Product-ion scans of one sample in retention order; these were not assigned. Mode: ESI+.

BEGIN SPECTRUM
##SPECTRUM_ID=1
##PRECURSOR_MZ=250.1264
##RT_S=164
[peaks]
(97.1021,57),
(107.0878,75),
(107.8905,47),
(114.0390,57),
(115.9556,57),
(116.9651,72),
(118.0179,49),
(119.0862,48),
(125.0270,48),
(127.0424,47),
(127.0738,56),
(134.1033,47),
(135.0823,70),
(148.1116,56),
(150.0922,52),
(167.0741,50),
(167.9783,68),
(168.0660,56),
(170.9162,57),
(171.9507,56),
(174.0396,58),
(186.9334,61),
(187.1131,66),
(190.9357,68),
(191.1015,74),
(193.9922,50),
(206.9504,49),
(208.9767,50),
(221.1051,66),
(225.2797,75),
(229.9971,78),
(232.0814,59),
(234.0412,48),
(248.0655,57),
(248.1203,62),
(250.1250,1000)
END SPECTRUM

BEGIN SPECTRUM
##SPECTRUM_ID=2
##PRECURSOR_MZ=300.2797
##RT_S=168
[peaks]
(111.0452,54),
(126.9841,57),
(140.1434,216),
(148.1432,58),
(151.0350,49),
(152.0690,63),
(153.9597,51),
(156.0560,54),
(162.9751,83),
(168.0428,48),
(171.1201,57),
(177.0962,54),
(180.9816,70),
(183.0302,46),
(199.1180,61),
(208.0830,49),
(209.1512,58),
(214.9457,53),
(218.0998,54),
(222.1179,55),
(223.1014,59),
(230.0787,54),
(235.1796,67),
(240.9901,60),
(256.1107,53),
(257.2558,59),
(263.7248,55),
(264.1053,82),
(265.0678,48),
(270.0716,64),
(279.0214,48),
(282.0830,87),
(282.1096,63),
(284.0774,51),
(298.1190,86),
(300.2764,1000)
END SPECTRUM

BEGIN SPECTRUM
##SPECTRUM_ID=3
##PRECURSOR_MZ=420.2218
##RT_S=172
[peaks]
(97.0061,339),
(123.1227,234),
(124.0276,210),
(137.0529,234),
(140.0527,922),
(141.0634,230),
(149.0991,241),
(161.0920,331),
(166.0635,284),
(167.0709,218),
(178.0667,280),
(180.0871,343),
(194.0997,253),
(199.1488,257),
(222.0919,416),
(224.1093,261),
(249.1482,202),
(252.1100,374),
(254.1200,393),
(266.1164,502),
(268.0963,206),
(273.1563,265),
(276.1067,226),
(277.1428,300),
(280.0428,202),
(293.1093,261),
(374.2140,451),
(386.2112,315),
(388.2237,903),
(390.2007,265),
(404.1850,288),
(404.2161,708),
(406.2026,292),
(406.2401,583),
(418.2067,214),
(420.2213,1000)
END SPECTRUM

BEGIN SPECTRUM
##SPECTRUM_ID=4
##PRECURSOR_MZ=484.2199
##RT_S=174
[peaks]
(125.9077,119),
(128.0517,101),
(129.0378,99),
(136.0765,99),
(140.0497,166),
(142.0873,99),
(166.0684,151),
(168.0483,108),
(178.0715,157),
(195.1250,129),
(198.0579,170),
(207.1367,101),
(208.0789,101),
(222.1067,136),
(250.1304,119),
(272.0916,112),
(282.0516,103),
(292.1345,142),
(318.1227,108),
(344.1432,103),
(355.1377,114),
(364.1797,106),
(373.2531,101),
(387.2662,110),
(388.2294,116),
(390.2495,198),
(393.2406,103),
(445.2196,101),
(449.3025,131),
(450.2467,103),
(454.2271,198),
(465.2447,112),
(466.2124,127),
(482.2047,181),
(482.2580,136),
(484.2148,1000)
END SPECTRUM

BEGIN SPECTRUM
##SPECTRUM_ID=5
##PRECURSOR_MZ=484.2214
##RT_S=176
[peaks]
(107.0776,74),
(131.0875,80),
(133.1013,77),
(141.0454,73),
(142.0684,70),
(150.9519,78),
(152.0485,70),
(152.0738,72),
(154.0734,70),
(157.0672,77),
(166.0340,68),
(166.0648,102),
(166.0853,69),
(168.0531,89),
(178.0882,82),
(192.0836,106),
(268.0966,112),
(332.3174,77),
(356.1988,76),
(366.1614,88),
(370.1429,78),
(374.2182,69),
(384.0458,93),
(388.2321,104),
(390.2433,177),
(406.2785,81),
(452.1902,85),
(464.2195,78),
(466.1641,101),
(466.2121,76),
(467.3194,102),
(468.1854,92),
(470.2769,149),
(481.2627,116),
(482.2095,154),
(484.2180,1000)
END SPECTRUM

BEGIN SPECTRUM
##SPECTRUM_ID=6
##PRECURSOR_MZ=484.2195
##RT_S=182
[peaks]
(107.9669,301),
(117.0706,534),
(119.0840,352),
(129.8438,352),
(130.0820,301),
(145.1041,455),
(165.0428,352),
(166.0661,494),
(167.0354,347),
(168.0470,403),
(171.0358,312),
(181.1011,420),
(182.0676,312),
(183.1145,352),
(194.0615,420),
(204.0857,307),
(209.1306,591),
(237.0928,301),
(248.1125,500),
(297.1080,295),
(302.1585,375),
(319.2526,312),
(337.2556,398),
(356.1306,347),
(390.2522,312),
(412.2863,727),
(413.2665,602),
(430.2965,602),
(448.2974,392),
(466.3139,500),
(468.2239,489),
(470.2133,403),
(476.7900,301),
(482.1997,335),
(482.2415,460),
(484.2170,1000)
END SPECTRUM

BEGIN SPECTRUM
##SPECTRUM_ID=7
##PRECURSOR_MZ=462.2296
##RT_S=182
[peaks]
(133.1048,62),
(149.0990,61),
(154.0806,87),
(157.1010,152),
(158.0963,68),
(159.1150,74),
(160.1374,64),
(175.0925,62),
(183.1129,141),
(199.1460,66),
(209.1307,90),
(211.1465,191),
(213.1268,68),
(213.1602,74),
(227.1425,155),
(227.1793,94),
(239.1831,98),
(240.0932,74),
(242.0648,68),
(251.1805,70),
(278.0745,113),
(283.1019,64),
(288.1321,75),
(293.2243,65),
(305.1411,62),
(337.2517,349),
(346.1581,68),
(367.1632,65),
(411.2030,64),
(412.2822,1000),
(430.2052,62),
(430.2950,712),
(445.2696,64),
(448.3010,103),
(460.2100,233),
(462.2242,150)
END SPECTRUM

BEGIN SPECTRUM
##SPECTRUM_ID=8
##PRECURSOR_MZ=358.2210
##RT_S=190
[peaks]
(83.9010,74),
(107.0736,83),
(107.0880,74),
(108.0913,83),
(125.0406,71),
(130.0710,71),
(134.0969,80),
(135.0062,68),
(137.0978,75),
(141.0999,83),
(145.1092,75),
(166.0649,77),
(175.0813,75),
(178.0751,74),
(184.1226,78),
(241.1496,75),
(252.1484,69),
(260.1566,77),
(261.1490,69),
(265.1654,77),
(273.2177,83),
(281.1836,77),
(288.8781,69),
(288.9170,84),
(298.9159,78),
(298.9514,97),
(314.9364,71),
(315.1919,74),
(315.2225,78),
(318.9260,95),
(321.9936,75),
(322.1936,89),
(337.2667,89),
(347.7196,78),
(356.2854,71),
(358.2230,1000)
END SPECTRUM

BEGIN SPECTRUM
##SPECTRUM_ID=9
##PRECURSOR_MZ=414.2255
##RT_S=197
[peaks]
(125.1028,49),
(133.0293,49),
(133.0981,48),
(148.0440,49),
(158.0665,55),
(160.0830,61),
(162.0473,52),
(165.0686,51),
(174.0898,82),
(193.0843,51),
(225.1635,50),
(228.0546,51),
(229.1530,57),
(244.1381,53),
(252.0786,56),
(258.1529,56),
(260.1268,73),
(261.0959,59),
(262.1726,48),
(282.0885,68),
(317.1723,66),
(321.1189,52),
(339.3091,47),
(352.3179,53),
(362.1887,52),
(364.8601,48),
(374.6920,55),
(376.2353,48),
(388.2006,50),
(394.2175,48),
(396.2163,153),
(397.2269,87),
(398.2323,87),
(405.2722,54),
(412.2277,196),
(414.2241,1000)
END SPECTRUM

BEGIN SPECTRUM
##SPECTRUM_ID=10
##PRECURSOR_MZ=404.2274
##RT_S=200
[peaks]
(117.0706,52),
(119.0840,54),
(131.0844,62),
(135.0800,54),
(140.0547,82),
(143.0912,48),
(145.0634,45),
(152.0523,80),
(153.0550,71),
(173.0970,41),
(175.0789,58),
(178.0690,105),
(179.0784,49),
(194.0620,46),
(208.0768,86),
(215.0857,65),
(232.0836,48),
(245.1397,53),
(303.1676,50),
(304.1736,57),
(305.1829,44),
(354.1466,48),
(354.1860,96),
(355.1827,45),
(356.2049,60),
(357.2123,54),
(358.1819,43),
(372.1933,74),
(372.2335,114),
(373.2430,41),
(386.2117,199),
(387.2176,79),
(388.2300,185),
(389.2356,101),
(390.2074,97),
(404.2251,1000)
END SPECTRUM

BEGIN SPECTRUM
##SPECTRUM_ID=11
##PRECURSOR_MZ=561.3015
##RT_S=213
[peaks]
(133.0384,69),
(133.1004,74),
(153.0597,70),
(166.0698,130),
(169.1024,93),
(194.1061,71),
(200.0797,76),
(209.0906,71),
(211.1085,73),
(213.1289,96),
(219.1416,70),
(226.9574,87),
(237.1727,73),
(240.0997,80),
(267.1132,76),
(290.1409,133),
(294.2131,71),
(316.0991,87),
(380.0854,71),
(419.0907,77),
(422.9621,73),
(424.9004,70),
(437.0933,80),
(443.2008,104),
(449.2224,71),
(459.2361,70),
(502.2850,98),
(511.2641,102),
(513.2764,93),
(516.2440,86),
(527.2943,168),
(543.2848,434),
(544.2773,146),
(545.2942,80),
(558.1726,73),
(561.3007,1000)
END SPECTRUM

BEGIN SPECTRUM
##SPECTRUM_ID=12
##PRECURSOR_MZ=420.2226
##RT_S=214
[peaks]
(105.0699,153),
(111.0305,104),
(129.0679,158),
(140.0190,130),
(152.0537,210),
(153.0612,158),
(166.0303,96),
(167.0356,97),
(169.0524,186),
(180.0830,96),
(190.0979,97),
(192.0862,127),
(194.0589,136),
(208.0796,560),
(209.0833,282),
(232.0773,144),
(234.0687,118),
(236.0779,103),
(248.1103,795),
(249.1120,155),
(261.1497,125),
(268.1290,96),
(276.1056,195),
(302.1518,219),
(308.1455,96),
(318.1511,144),
(354.1913,183),
(355.1888,160),
(356.1541,103),
(372.2001,238),
(384.2022,144),
(386.2136,150),
(390.2131,96),
(404.2272,1000),
(405.2243,167),
(420.2186,423)
END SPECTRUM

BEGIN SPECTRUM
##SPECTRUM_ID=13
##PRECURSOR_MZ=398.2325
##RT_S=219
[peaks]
(102.0328,76),
(105.0727,79),
(116.0713,90),
(133.0863,76),
(134.0962,80),
(138.0475,87),
(145.0632,71),
(148.0703,83),
(149.1086,73),
(161.0946,136),
(162.0936,74),
(171.0826,74),
(178.0772,82),
(181.0911,99),
(184.0708,74),
(189.0741,97),
(194.0946,74),
(195.0802,73),
(201.1054,68),
(211.0936,80),
(212.0693,93),
(274.1652,96),
(282.9008,68),
(290.1438,70),
(320.2312,77),
(320.7011,96),
(324.1784,73),
(344.1722,77),
(344.9333,85),
(345.2005,93),
(363.2024,76),
(378.2111,105),
(390.2243,74),
(395.2278,151),
(396.2214,105),
(398.2291,1000)
END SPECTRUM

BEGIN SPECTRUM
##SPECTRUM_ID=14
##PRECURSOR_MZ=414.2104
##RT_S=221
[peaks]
(117.0684,37),
(147.0211,36),
(162.0647,54),
(175.0414,34),
(175.0756,40),
(178.0322,39),
(196.0962,49),
(207.0992,40),
(208.1201,37),
(224.1548,38),
(234.9340,39),
(245.0558,39),
(246.0882,47),
(261.1644,40),
(274.1357,43),
(290.9004,39),
(297.1593,40),
(307.2026,38),
(315.1298,37),
(317.1646,35),
(319.1349,47),
(329.1173,37),
(331.1677,41),
(345.1515,44),
(353.2967,40),
(357.1411,35),
(361.2114,34),
(366.1874,35),
(377.6907,39),
(393.8697,41),
(396.2004,191),
(397.2065,105),
(398.1972,48),
(411.2156,78),
(412.2156,92),
(414.2066,1000)
END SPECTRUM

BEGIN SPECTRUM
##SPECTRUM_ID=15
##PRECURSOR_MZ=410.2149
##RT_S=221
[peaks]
(99.0257,56),
(128.0650,71),
(140.0565,60),
(154.0707,56),
(155.0604,51),
(159.0787,65),
(159.1114,64),
(169.0995,53),
(173.0642,55),
(179.0800,62),
(179.1013,60),
(186.1423,51),
(187.0721,59),
(196.1130,64),
(208.0741,56),
(251.1311,62),
(257.0222,53),
(260.1009,61),
(261.1869,60),
(276.1825,64),
(292.1679,61),
(293.8953,56),
(309.1592,62),
(312.2307,195),
(324.2053,53),
(325.1970,58),
(331.1496,55),
(358.1904,53),
(375.1792,53),
(384.4626,65),
(390.2154,69),
(392.2251,78),
(396.1913,141),
(408.2016,87),
(408.2318,59),
(410.2130,1000)
END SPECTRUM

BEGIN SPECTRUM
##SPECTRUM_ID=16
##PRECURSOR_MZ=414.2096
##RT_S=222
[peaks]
(131.0833,68),
(165.0581,54),
(166.0696,51),
(174.1315,76),
(179.0720,77),
(183.1162,60),
(211.0590,57),
(212.0665,51),
(220.0521,53),
(223.1755,60),
(229.0713,53),
(234.1081,51),
(247.1196,61),
(258.0903,68),
(259.0620,65),
(272.0340,68),
(272.1916,66),
(284.0402,64),
(300.1413,66),
(317.1782,100),
(318.1756,54),
(319.1989,79),
(333.1477,54),
(334.1989,53),
(339.2168,56),
(361.2606,51),
(371.1247,80),
(384.1738,57),
(395.1465,69),
(396.2011,89),
(397.2010,91),
(398.1909,96),
(407.2411,54),
(411.2101,129),
(412.2366,126),
(414.2077,1000)
END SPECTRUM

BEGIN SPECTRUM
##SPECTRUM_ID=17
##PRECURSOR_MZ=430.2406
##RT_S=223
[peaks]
(133.0636,60),
(135.0476,63),
(135.0823,90),
(136.0835,56),
(147.0695,55),
(149.0456,67),
(150.0606,67),
(160.9924,58),
(161.0858,59),
(178.0775,58),
(181.1234,73),
(185.1283,55),
(207.1251,55),
(210.7615,56),
(211.0419,55),
(212.0666,55),
(220.0115,68),
(263.1239,68),
(265.1520,59),
(267.9269,63),
(274.0799,54),
(297.1356,54),
(336.2340,52),
(337.0834,52),
(352.2190,55),
(354.1692,72),
(360.0023,55),
(372.2377,56),
(405.6846,63),
(414.2115,88),
(414.4383,64),
(414.7219,63),
(418.0359,54),
(428.2239,81),
(428.3822,55),
(430.2385,1000)
END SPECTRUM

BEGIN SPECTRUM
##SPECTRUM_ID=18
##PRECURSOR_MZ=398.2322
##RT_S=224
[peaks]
(99.0832,42),
(119.0862,39),
(155.0804,40),
(158.0688,41),
(160.0921,45),
(183.0975,33),
(200.0458,39),
(205.0252,42),
(229.0808,34),
(230.0756,41),
(236.1683,43),
(253.1127,40),
(266.1349,35),
(266.1868,44),
(268.2560,34),
(271.1487,37),
(286.9628,40),
(288.1609,38),
(299.1772,40),
(299.2320,40),
(305.9553,33),
(317.1718,38),
(319.2240,39),
(329.1681,35),
(338.8726,36),
(344.2354,34),
(347.2886,44),
(353.1623,33),
(376.1917,39),
(378.1862,39),
(378.9220,33),
(382.2379,36),
(383.2190,48),
(396.2032,40),
(396.2327,59),
(398.2312,1000)
END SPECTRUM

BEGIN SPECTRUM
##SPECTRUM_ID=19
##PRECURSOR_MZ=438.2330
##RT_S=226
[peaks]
(95.0489,57),
(105.0689,127),
(152.0524,269),
(161.0972,61),
(168.0490,102),
(169.0536,130),
(181.0553,61),
(182.0617,98),
(190.0669,56),
(194.0608,108),
(208.0801,108),
(220.0779,124),
(222.0562,67),
(232.0773,120),
(236.0723,87),
(238.0887,197),
(239.0901,71),
(264.1031,54),
(268.1014,151),
(269.0927,63),
(308.1289,111),
(309.1354,91),
(310.1097,58),
(354.1859,214),
(355.1940,78),
(372.2009,277),
(373.2034,95),
(386.2159,92),
(388.1867,61),
(404.2267,678),
(405.2268,136),
(418.2019,89),
(419.2068,54),
(420.2184,60),
(436.2159,142),
(438.2300,1000)
END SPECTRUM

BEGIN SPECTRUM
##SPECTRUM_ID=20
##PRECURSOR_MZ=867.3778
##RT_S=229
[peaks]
(185.1335,33),
(193.1033,30),
(218.0672,33),
(246.0882,31),
(270.9649,29),
(305.8680,51),
(324.1964,37),
(353.1582,36),
(369.2253,31),
(393.2576,36),
(405.2513,33),
(423.2644,35),
(424.5224,36),
(437.1909,114),
(438.1923,33),
(446.1980,32),
(450.1967,28),
(451.7309,30),
(453.0432,30),
(453.1656,1000),
(453.2846,34),
(454.1710,295),
(455.1700,98),
(458.2005,65),
(459.1681,37),
(490.8508,30),
(495.1904,29),
(519.2683,32),
(549.8660,36),
(743.0306,29),
(780.4742,33),
(804.3291,35),
(809.4965,32),
(853.4417,33),
(862.5069,30),
(864.9870,31)
END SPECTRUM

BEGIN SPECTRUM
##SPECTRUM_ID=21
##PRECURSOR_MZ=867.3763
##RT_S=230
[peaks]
(123.0784,36),
(124.0208,55),
(139.1089,38),
(282.9175,41),
(289.1615,43),
(310.3220,35),
(327.9339,35),
(340.2218,37),
(343.9101,41),
(350.1686,38),
(362.1954,34),
(384.7473,42),
(392.0823,44),
(395.1899,42),
(406.1894,40),
(406.2335,41),
(433.8820,35),
(437.1924,83),
(438.1973,50),
(448.2140,36),
(449.2484,34),
(452.2089,67),
(453.0897,46),
(453.1675,1000),
(453.2464,46),
(454.1671,396),
(454.3488,43),
(455.1640,119),
(458.1999,56),
(460.2092,35),
(489.1809,34),
(567.8810,38),
(660.9662,38),
(723.1624,52),
(775.1509,34),
(849.5330,47)
END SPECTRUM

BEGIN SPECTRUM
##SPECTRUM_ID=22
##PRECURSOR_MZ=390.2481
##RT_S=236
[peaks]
(76.0747,70),
(117.0706,166),
(123.0786,75),
(129.0740,75),
(135.1008,68),
(137.0394,86),
(141.0761,68),
(143.0867,76),
(145.1051,86),
(146.1019,81),
(153.0562,70),
(158.9760,79),
(159.0664,65),
(167.0690,68),
(168.0764,70),
(181.0887,73),
(183.0733,68),
(191.0687,176),
(191.1036,84),
(208.0916,79),
(211.0246,68),
(215.0654,82),
(247.1342,87),
(249.1514,70),
(255.0925,65),
(263.1498,82),
(278.1610,103),
(342.1949,67),
(356.2135,68),
(357.2076,132),
(358.2472,93),
(370.6766,68),
(373.1984,65),
(375.2043,67),
(388.2325,381),
(390.2482,1000)
END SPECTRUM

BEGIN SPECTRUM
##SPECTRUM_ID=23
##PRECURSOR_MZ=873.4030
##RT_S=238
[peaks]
(204.9995,93),
(218.9915,173),
(220.9947,123),
(241.1522,112),
(253.1095,90),
(267.3212,100),
(273.0553,175),
(287.0268,106),
(291.0771,106),
(323.0860,90),
(335.1033,172),
(336.1081,88),
(337.0636,103),
(338.0633,141),
(339.0624,88),
(340.0540,97),
(351.0819,138),
(353.1186,182),
(355.0742,155),
(369.0918,264),
(370.0962,112),
(371.0978,272),
(372.0951,120),
(387.1046,497),
(388.1130,149),
(389.0957,131),
(390.1024,114),
(414.2275,84),
(450.1502,722),
(451.1527,119),
(452.1523,494),
(453.1501,149),
(468.1614,1000),
(469.1638,231),
(470.1613,514),
(471.1670,140)
END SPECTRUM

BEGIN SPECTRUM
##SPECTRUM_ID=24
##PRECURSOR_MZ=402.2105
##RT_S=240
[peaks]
(91.0548,204),
(104.0517,174),
(105.0698,315),
(106.0657,196),
(132.1146,233),
(137.0352,174),
(138.0395,341),
(140.0538,193),
(150.0361,178),
(151.0617,182),
(152.0519,285),
(153.0588,826),
(157.1018,178),
(161.0932,182),
(165.0692,185),
(166.0686,1000),
(171.0930,196),
(175.0571,193),
(177.0721,189),
(178.0681,219),
(188.9250,196),
(195.1063,330),
(232.1165,189),
(234.0928,207),
(236.1130,207),
(276.1385,678),
(280.1125,185),
(282.1246,178),
(297.1387,200),
(338.1888,348),
(356.2019,237),
(374.2213,263),
(382.2280,256),
(388.2199,348),
(394.1778,196),
(398.3735,182)
END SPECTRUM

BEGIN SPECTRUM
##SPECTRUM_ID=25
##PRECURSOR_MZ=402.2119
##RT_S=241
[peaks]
(91.0546,472),
(101.0001,453),
(105.0707,434),
(109.0221,462),
(123.0763,425),
(123.1359,434),
(130.0752,755),
(134.1060,500),
(146.0767,462),
(161.0933,481),
(162.1295,462),
(163.0468,425),
(166.0665,802),
(167.0380,462),
(169.1022,425),
(170.0962,443),
(176.1095,443),
(177.0599,642),
(180.0864,934),
(181.1019,453),
(192.0456,453),
(222.8664,490),
(252.1162,538),
(267.1934,481),
(272.7863,490),
(284.0705,453),
(291.1483,528),
(305.1689,528),
(322.1678,519),
(354.1765,708),
(356.2000,566),
(370.2250,1000),
(384.1905,858),
(386.2183,453),
(388.2299,972),
(399.2165,481)
END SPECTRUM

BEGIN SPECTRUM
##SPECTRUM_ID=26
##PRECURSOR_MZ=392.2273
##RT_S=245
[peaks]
(107.0856,95),
(135.0844,102),
(136.0901,87),
(138.9164,95),
(140.0552,95),
(141.0602,185),
(152.0505,302),
(153.0594,116),
(154.0656,123),
(177.1143,113),
(185.0982,90),
(190.0893,104),
(193.0836,206),
(194.0584,106),
(194.0881,97),
(197.0979,92),
(212.1097,87),
(218.1493,87),
(257.1432,116),
(259.1482,123),
(264.0895,87),
(271.1776,97),
(283.9024,97),
(287.1630,90),
(342.1820,116),
(344.2015,94),
(356.2049,312),
(358.1385,99),
(358.2180,309),
(360.2182,111),
(371.9529,95),
(374.2159,315),
(375.0993,95),
(375.2120,94),
(390.2477,383),
(392.2234,1000)
END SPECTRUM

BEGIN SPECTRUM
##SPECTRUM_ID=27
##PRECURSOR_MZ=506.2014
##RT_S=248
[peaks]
(125.0582,118),
(155.0862,129),
(167.0690,96),
(168.0402,96),
(170.1001,87),
(175.0863,91),
(183.1197,231),
(188.0590,122),
(209.0429,80),
(217.1191,84),
(221.1140,82),
(226.9407,87),
(232.1724,84),
(234.0869,82),
(251.1218,111),
(258.1915,100),
(293.1044,100),
(297.2144,100),
(325.0681,89),
(335.0948,84),
(346.9289,116),
(350.8993,96),
(362.1731,98),
(365.2096,82),
(372.2668,122),
(394.2356,182),
(396.2514,91),
(397.2425,89),
(398.2427,133),
(403.2469,91),
(408.0813,96),
(432.2258,82),
(444.2151,176),
(490.2429,100),
(503.2798,107),
(506.2015,1000)
END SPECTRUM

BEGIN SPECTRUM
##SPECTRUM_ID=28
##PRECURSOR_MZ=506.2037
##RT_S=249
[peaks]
(108.0809,101),
(141.0194,82),
(152.0469,67),
(157.0921,69),
(159.0815,67),
(162.0954,70),
(166.0827,69),
(188.0537,95),
(197.2241,78),
(211.0680,69),
(229.0746,75),
(236.1104,78),
(258.8894,69),
(318.1738,69),
(363.1513,77),
(363.1968,72),
(366.2413,70),
(371.9654,69),
(372.2512,69),
(373.2623,126),
(389.1172,87),
(389.8792,70),
(390.1858,69),
(394.2378,150),
(417.2024,70),
(424.1747,77),
(438.2384,82),
(444.2186,111),
(450.7846,74),
(467.8199,109),
(470.2078,74),
(503.2381,91),
(503.2868,78),
(504.1836,113),
(504.2239,131),
(506.1992,1000)
END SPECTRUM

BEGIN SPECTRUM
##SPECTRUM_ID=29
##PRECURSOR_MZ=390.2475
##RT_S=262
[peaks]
(99.0266,49),
(100.1041,43),
(115.0530,35),
(119.0819,49),
(122.0957,36),
(128.0531,33),
(130.0730,31),
(134.1033,32),
(141.0677,35),
(149.0233,32),
(150.1264,34),
(153.0538,32),
(166.0672,40),
(174.0896,34),
(184.1208,39),
(191.0680,47),
(200.1219,32),
(218.0973,47),
(243.1664,43),
(250.2018,33),
(259.1494,55),
(262.8947,35),
(291.1744,40),
(294.2881,32),
(315.1923,59),
(340.2083,55),
(341.2121,56),
(344.0176,32),
(357.2104,53),
(358.2161,247),
(359.2200,108),
(372.2348,133),
(373.2351,95),
(388.1479,35),
(388.2319,91),
(390.2459,1000)
END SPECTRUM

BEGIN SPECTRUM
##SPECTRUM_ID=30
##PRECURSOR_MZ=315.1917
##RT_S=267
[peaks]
(111.1144,82),
(135.1124,74),
(145.1042,82),
(163.0774,99),
(175.0178,80),
(185.1554,97),
(212.1652,68),
(214.0130,70),
(215.0770,74),
(217.1925,82),
(228.9239,99),
(231.9027,70),
(235.0990,143),
(235.1326,67),
(236.1072,84),
(239.0553,91),
(245.2337,97),
(247.0854,78),
(253.1071,67),
(253.1793,70),
(256.1330,74),
(257.1086,101),
(257.9678,82),
(265.0742,68),
(270.0977,72),
(271.1225,74),
(282.1786,67),
(286.0735,82),
(290.1917,80),
(295.1833,110),
(295.2094,89),
(308.1350,99),
(313.1195,84),
(313.1512,112),
(313.2095,156),
(315.1907,1000)
END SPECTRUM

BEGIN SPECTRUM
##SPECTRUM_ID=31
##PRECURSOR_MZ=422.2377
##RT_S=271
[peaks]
(97.0119,103),
(152.0541,291),
(153.0583,87),
(154.0529,110),
(164.0505,135),
(168.0482,103),
(177.0628,150),
(178.0691,194),
(190.0661,105),
(216.0796,145),
(222.0945,1000),
(223.0952,126),
(230.0967,130),
(232.1150,121),
(238.0866,130),
(248.1049,102),
(252.1101,144),
(253.1062,104),
(274.1283,538),
(275.1310,96),
(276.1142,111),
(281.1161,103),
(338.1946,121),
(356.2065,121),
(370.2180,684),
(372.2248,94),
(373.2004,110),
(388.2289,555),
(389.2326,224),
(390.2061,160),
(402.2098,162),
(404.2256,953),
(405.2259,215),
(406.2208,132),
(420.2162,92),
(422.2351,274)
END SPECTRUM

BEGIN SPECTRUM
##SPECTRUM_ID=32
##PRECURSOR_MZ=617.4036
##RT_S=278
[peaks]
(116.9900,51),
(117.9983,38),
(148.9799,47),
(151.0446,45),
(159.0385,38),
(173.0562,40),
(187.0736,38),
(188.0689,43),
(213.0849,52),
(216.1059,104),
(217.1189,37),
(245.1104,80),
(246.1194,38),
(250.1480,43),
(257.1118,124),
(258.1114,38),
(262.0786,36),
(277.1028,46),
(299.1551,42),
(311.1480,46),
(313.1776,103),
(326.0122,36),
(327.1368,44),
(327.2136,38),
(331.0807,41),
(331.1305,72),
(331.1844,1000),
(331.2235,78),
(332.1172,37),
(332.1890,197),
(333.1887,102),
(360.1103,41),
(390.0790,38),
(468.7235,38),
(486.9737,38),
(615.2516,38)
END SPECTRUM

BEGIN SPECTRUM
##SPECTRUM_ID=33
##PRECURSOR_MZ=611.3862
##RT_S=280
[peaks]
(154.0238,69),
(192.0373,65),
(200.9984,67),
(209.0883,111),
(217.1202,72),
(221.0839,135),
(223.1046,87),
(224.1002,69),
(225.0885,72),
(232.0299,66),
(238.0560,91),
(239.0948,1000),
(240.0965,280),
(245.1075,89),
(253.1105,149),
(257.1058,999),
(260.2358,69),
(275.1151,182),
(289.1386,65),
(291.2027,109),
(295.1589,92),
(307.1561,831),
(308.1617,96),
(309.1487,92),
(323.1263,113),
(325.1679,602),
(326.1756,65),
(328.2377,85),
(338.1511,65),
(343.1754,558),
(344.1772,114),
(410.1866,75),
(439.2310,101),
(507.2923,83),
(508.3038,107),
(523.2696,66)
END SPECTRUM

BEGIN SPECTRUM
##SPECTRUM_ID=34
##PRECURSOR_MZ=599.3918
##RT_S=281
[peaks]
(121.0648,44),
(122.0641,83),
(139.1419,28),
(142.0635,27),
(165.0888,49),
(180.1150,27),
(181.1073,31),
(194.1283,32),
(195.1336,27),
(207.0998,30),
(210.1234,27),
(222.0887,35),
(233.1864,32),
(235.1306,276),
(236.1343,250),
(239.0366,27),
(291.1948,40),
(292.1961,56),
(297.0016,30),
(309.2024,906),
(310.2068,1000),
(311.1329,34),
(311.2101,235),
(312.1410,29),
(312.2125,39),
(313.1742,432),
(314.1767,58),
(324.8169,27),
(331.1823,65),
(333.1084,32),
(346.1359,29),
(411.2353,27),
(492.2057,29),
(503.2484,29),
(513.7593,29),
(596.3807,32)
END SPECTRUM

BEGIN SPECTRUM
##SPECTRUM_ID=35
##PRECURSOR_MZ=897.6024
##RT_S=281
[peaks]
(209.0873,41),
(216.1083,47),
(239.0949,885),
(240.0987,138),
(251.0970,83),
(255.0916,39),
(257.1046,556),
(258.1087,70),
(261.0994,41),
(269.1060,54),
(271.1203,37),
(275.1139,114),
(279.1148,39),
(307.1573,878),
(308.1604,111),
(313.1734,108),
(325.1677,678),
(326.1702,82),
(329.1617,37),
(331.1850,151),
(341.1651,43),
(343.1804,123),
(409.2299,47),
(427.2382,57),
(439.2363,238),
(440.2429,60),
(507.2982,222),
(508.3025,127),
(509.3129,37),
(575.3661,54),
(576.3645,67),
(593.3769,64),
(611.3833,1000),
(612.3890,328),
(613.3868,90),
(617.3966,127)
END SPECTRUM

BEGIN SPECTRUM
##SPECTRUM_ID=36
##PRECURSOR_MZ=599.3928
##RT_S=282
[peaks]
(74.9816,24),
(100.0087,23),
(121.0607,22),
(122.0647,23),
(139.9627,22),
(161.0987,22),
(163.0726,23),
(175.1102,21),
(194.1280,22),
(195.1336,22),
(225.7732,26),
(233.1108,23),
(235.1305,323),
(236.1337,269),
(237.1328,47),
(257.1106,21),
(291.1915,25),
(292.1916,33),
(293.2092,24),
(307.2835,21),
(309.2036,1000),
(310.2077,933),
(311.2089,240),
(312.2125,45),
(313.1732,253),
(314.1777,58),
(326.2610,23),
(336.1126,26)
END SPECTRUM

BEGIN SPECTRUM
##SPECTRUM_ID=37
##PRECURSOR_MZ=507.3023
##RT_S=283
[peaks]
(119.0906,466),
(145.0658,297),
(152.1057,331),
(175.0810,378),
(177.0538,318),
(201.0521,324),
(218.0616,385),
(219.0914,324),
(223.1162,338),
(231.0397,324),
(234.0878,831),
(239.0846,318),
(247.8619,297),
(259.1423,304),
(279.2308,331),
(294.0559,311),
(297.1184,297),
(303.0934,318),
(309.2038,527),
(310.2016,351),
(323.1346,324),
(339.1386,297),
(344.2244,358),
(356.2134,480),
(358.2413,622),
(359.1532,318),
(364.1644,297),
(376.2556,493),
(377.1149,297),
(380.2210,358),
(389.2504,304),
(398.2219,1000),
(410.2203,595),
(425.2596,521),
(426.2141,304),
(488.2159,318)
END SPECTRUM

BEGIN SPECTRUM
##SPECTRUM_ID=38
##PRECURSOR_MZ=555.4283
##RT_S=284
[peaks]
(93.0963,141),
(95.0984,141),
(109.1001,187),
(131.0890,128),
(147.1212,152),
(149.1306,180),
(151.1123,115),
(152.1252,124),
(159.1114,111),
(161.1344,109),
(163.1099,165),
(169.1192,115),
(177.1225,117),
(181.1581,128),
(183.1352,174),
(185.1309,109),
(217.1964,107),
(235.2062,198),
(242.1793,111),
(246.8819,111),
(249.1870,117),
(251.1689,109),
(251.2014,518),
(255.0700,120),
(269.2100,287),
(283.1688,113),
(286.0765,113),
(291.1911,750),
(292.1903,135),
(343.2130,113),
(352.6872,111),
(407.2572,113),
(469.3479,113),
(480.2162,128),
(521.4216,122),
(555.4255,1000)
END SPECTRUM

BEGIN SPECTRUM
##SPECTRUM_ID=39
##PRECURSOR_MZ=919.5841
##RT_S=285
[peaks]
(156.9971,118),
(173.0956,131),
(185.0117,112),
(235.0561,120),
(255.0589,168),
(257.0644,125),
(257.1082,269),
(271.1497,125),
(273.0826,148),
(276.0635,125),
(293.1042,118),
(313.1722,239),
(329.1428,183),
(331.1882,224),
(347.1550,269),
(348.1532,118),
(353.1680,482),
(401.1870,125),
(419.1593,112),
(433.1855,144),
(459.2038,140),
(461.2126,348),
(469.2020,120),
(519.1732,120),
(520.2258,133),
(527.2695,116),
(529.2830,542),
(530.2825,146),
(597.3441,267),
(615.3560,176),
(633.3607,994),
(634.3593,365),
(637.3521,142),
(639.3757,1000),
(917.4293,142),
(917.4698,172)
END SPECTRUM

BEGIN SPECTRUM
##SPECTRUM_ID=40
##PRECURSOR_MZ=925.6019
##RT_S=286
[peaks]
(109.1033,33),
(118.0028,30),
(205.0894,35),
(216.1036,38),
(217.0797,36),
(231.0944,79),
(233.1107,57),
(234.1143,29),
(245.1126,114),
(246.1134,32),
(250.1232,30),
(257.1117,132),
(269.0391,29),
(294.1175,29),
(313.1734,244),
(314.1761,85),
(331.1875,173),
(332.1871,61),
(353.1682,180),
(354.1699,82),
(464.2891,32),
(492.3200,47),
(543.2318,30),
(565.3059,41),
(611.3860,30),
(635.3826,42),
(637.3559,34),
(639.3817,1000),
(639.4683,32),
(640.3275,32),
(640.3846,443),
(641.3853,115),
(657.3547,39),
(810.0187,31),
(922.0089,161),
(923.0206,80)
END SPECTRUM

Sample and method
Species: Cyanobacteria
MS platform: maXis
Preparation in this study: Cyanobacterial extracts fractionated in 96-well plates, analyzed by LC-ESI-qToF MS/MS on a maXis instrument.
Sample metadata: method: LC-ESI-qToF MS/MS, maXis
Study: Cyanobacteria
Accession: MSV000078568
